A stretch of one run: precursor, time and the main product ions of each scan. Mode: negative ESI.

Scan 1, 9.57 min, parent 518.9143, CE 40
57.898 15
77.101 16
78.958 63
152.995 58
154.977 18
156.128 18
162.981 16
253.219 97
254.223 23
259.155 20
267.233 100
277.243 19
450.262 51

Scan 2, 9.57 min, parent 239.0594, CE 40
74.989 8
91.021 11
98.863 4
102.955 36
108.065 4
149.009 5
169.961 4
190.989 5
199.001 5
217.770 24
217.797 28
218.987 6
223.028 100
224.027 6

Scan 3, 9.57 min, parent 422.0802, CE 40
78.958 38
110.984 13
152.995 48
153.998 6
167.010 13
185.021 3
218.234 4
253.217 83
254.220 100

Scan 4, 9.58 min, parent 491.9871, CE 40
78.958 46
152.995 30
210.053 6
218.191 8
218.229 19
218.946 4
224.785 6
227.202 32
253.217 23
254.220 7
255.223 9
267.232 100
281.248 80
281.280 8
294.250 6
321.030 5
362.316 5
409.037 5
423.244 10
424.247 21

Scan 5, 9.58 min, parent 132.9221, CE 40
100.932 6
115.920 100
116.920 11
117.917 5
132.922 10

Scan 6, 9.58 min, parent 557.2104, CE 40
78.958 33
96.969 3
110.984 8
112.984 4
152.995 31
167.011 14
217.837 11
217.876 13
217.906 5
218.268 3
253.187 4
253.217 100
267.232 6
421.174 6
421.236 59
443.215 3
489.221 31

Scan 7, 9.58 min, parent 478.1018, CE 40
78.958 14
140.011 5
196.037 9
281.249 100

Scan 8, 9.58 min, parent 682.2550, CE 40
57.039 5
78.958 27
112.984 13
196.038 14
198.156 7
264.027 6
281.249 100
478.295 62
546.287 23

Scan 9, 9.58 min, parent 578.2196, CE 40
78.958 71
96.968 5
99.925 4
102.956 8
115.920 5
141.959 5
142.124 4
150.068 4
152.995 100
178.884 6
179.892 8
196.895 9
217.760 42
235.921 4
267.233 41
281.250 9
299.860 4
435.253 6
464.279 12
578.223 31

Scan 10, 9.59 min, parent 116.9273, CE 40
99.925 17
100.925 4
116.928 100

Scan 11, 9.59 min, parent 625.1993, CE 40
78.958 16
85.091 5
112.985 15
148.957 6
152.995 14
167.011 12
180.921 5
218.759 14
218.780 21
218.800 10
253.217 100
267.233 12
323.847 5
328.995 11
421.237 46
489.219 24
533.762 6

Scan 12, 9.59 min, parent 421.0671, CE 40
78.958 20
110.984 6
152.995 33
167.011 8
253.217 100

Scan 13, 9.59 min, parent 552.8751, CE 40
78.958 60
133.984 16
152.995 96
217.760 100
217.787 94
247.866 21
267.233 81
281.248 24
289.998 16
317.193 15
495.270 24

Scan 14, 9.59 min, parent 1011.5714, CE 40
78.958 79
96.968 8
140.011 3
150.979 3
152.995 100
160.970 3
253.217 32
267.233 24
546.280 16
560.303 13
1011.575 30

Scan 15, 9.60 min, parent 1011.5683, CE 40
78.958 81
96.969 5
152.995 100
165.099 4
253.216 25
267.232 24
346.900 3
404.868 3
546.283 21
552.473 4
560.300 12
718.205 4
1011.577 29

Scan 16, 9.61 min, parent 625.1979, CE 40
68.004 4
78.958 22
112.984 14
148.956 7
152.995 8
167.010 9
253.217 100
254.220 6
267.234 11
328.995 10
421.235 43
489.222 26

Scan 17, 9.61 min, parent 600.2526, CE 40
61.987 14
78.958 18
112.985 7
152.994 13
154.912 8
190.202 7
196.037 13
205.159 12
250.907 7
267.233 100
268.232 8
279.232 8
329.956 7
461.152 8
464.278 73
532.261 16

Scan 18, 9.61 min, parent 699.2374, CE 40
78.958 9
112.984 10
122.019 6
152.995 12
161.991 6
197.144 7
238.736 7
267.233 100
495.272 65
563.266 10

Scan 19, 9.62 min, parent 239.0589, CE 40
74.989 7
91.021 8
102.955 31
149.008 6
178.993 3
190.992 4
218.986 4
223.028 100
224.027 6
224.784 4
231.194 3

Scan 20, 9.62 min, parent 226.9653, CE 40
70.998 6
78.958 5
86.993 10
92.995 5
102.987 16
114.987 22
130.982 79
131.983 3
142.992 6
152.995 3
158.977 100
159.007 4
159.978 5
162.998 8
206.986 4

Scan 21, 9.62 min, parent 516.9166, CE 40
78.958 24
152.994 27
217.745 72
217.771 15
227.201 100
228.205 16
253.216 23
267.232 22
449.229 14

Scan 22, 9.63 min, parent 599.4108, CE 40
61.987 28
78.958 18
83.101 9
90.882 11
96.927 8
112.985 9
140.010 9
152.995 17
205.159 44
227.202 47
267.233 53
395.219 21
463.206 12
464.279 18
514.595 10
599.410 100

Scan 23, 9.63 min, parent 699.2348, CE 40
78.958 20
81.911 8
112.984 16
152.995 12
219.027 18
219.053 57
225.860 8
267.232 100
271.845 10
495.273 45
560.698 10
641.370 9

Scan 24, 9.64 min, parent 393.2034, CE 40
78.958 9
218.987 9
219.024 22
219.069 11
224.786 9
225.185 100
229.822 7
236.264 6
315.953 7
393.206 16

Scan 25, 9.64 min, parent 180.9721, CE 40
68.994 7
86.985 4
112.984 100

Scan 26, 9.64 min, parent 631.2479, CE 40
78.958 16
82.870 7
112.985 14
152.995 19
154.972 9
218.055 6
218.184 11
218.204 34
218.226 25
218.254 10
267.233 100
290.950 11
387.469 8
495.272 58

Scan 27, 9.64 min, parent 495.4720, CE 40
78.958 5
152.995 12
267.233 100
268.236 3

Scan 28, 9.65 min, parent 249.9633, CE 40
79.956 44
82.092 12
112.984 100
113.988 78
114.989 13
151.111 13
210.259 12
221.202 15
224.778 14
224.798 17

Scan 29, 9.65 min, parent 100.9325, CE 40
85.999 3
100.932 100

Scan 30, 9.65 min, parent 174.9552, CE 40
118.965 34
146.960 100
160.976 7
174.955 15

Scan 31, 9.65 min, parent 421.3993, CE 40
78.958 16
110.984 6
152.995 20
167.011 7
253.217 100
254.221 5

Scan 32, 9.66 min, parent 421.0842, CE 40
78.958 15
110.984 6
152.995 19
167.011 7
217.767 4
253.217 100

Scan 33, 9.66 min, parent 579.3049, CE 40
59.041 6
78.958 59
102.956 27
112.984 9
152.995 77
220.982 9
238.932 14
254.985 7
267.233 100
268.236 9
306.917 8
323.981 9
517.307 41
521.872 7
535.314 11

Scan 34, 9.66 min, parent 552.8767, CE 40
65.024 19
71.087 20
78.958 65
143.920 20
152.994 100
163.806 19
245.143 25
255.233 49
256.237 98
267.233 51
484.278 47

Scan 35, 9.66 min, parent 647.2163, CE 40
78.958 100
102.956 32
110.975 22
112.984 14
152.995 38
186.115 9
226.262 9
233.962 20
238.929 12
307.998 77
326.011 18
351.989 50
371.436 10
550.106 9

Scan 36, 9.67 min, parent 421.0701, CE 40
78.958 17
110.984 6
152.995 23
167.010 7
253.217 100

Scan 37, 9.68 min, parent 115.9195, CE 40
99.925 29
100.925 1
115.920 100

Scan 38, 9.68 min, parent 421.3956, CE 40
78.958 22
110.984 5
152.995 29
167.010 7
253.217 100
254.220 6

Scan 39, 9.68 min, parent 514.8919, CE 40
78.958 11
87.003 7
146.960 43
152.994 6
174.955 100
242.943 43
246.255 6
279.233 65
310.931 13
419.201 7
447.253 25

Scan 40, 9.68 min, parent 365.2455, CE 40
62.018 19
95.904 22
132.980 24
160.975 49
218.760 57
218.781 100
218.801 36
253.255 22
284.993 24
297.241 36
311.143 24
313.300 24

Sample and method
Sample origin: Edwardsiella tarda
MS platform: Agilent 6470A
Sample: strain: ATCC 15947; treatment: control (no arginine); time: 5 h; medium: M9 minimal medium; material: Bacterial cells; sample source: Wild-type
Project: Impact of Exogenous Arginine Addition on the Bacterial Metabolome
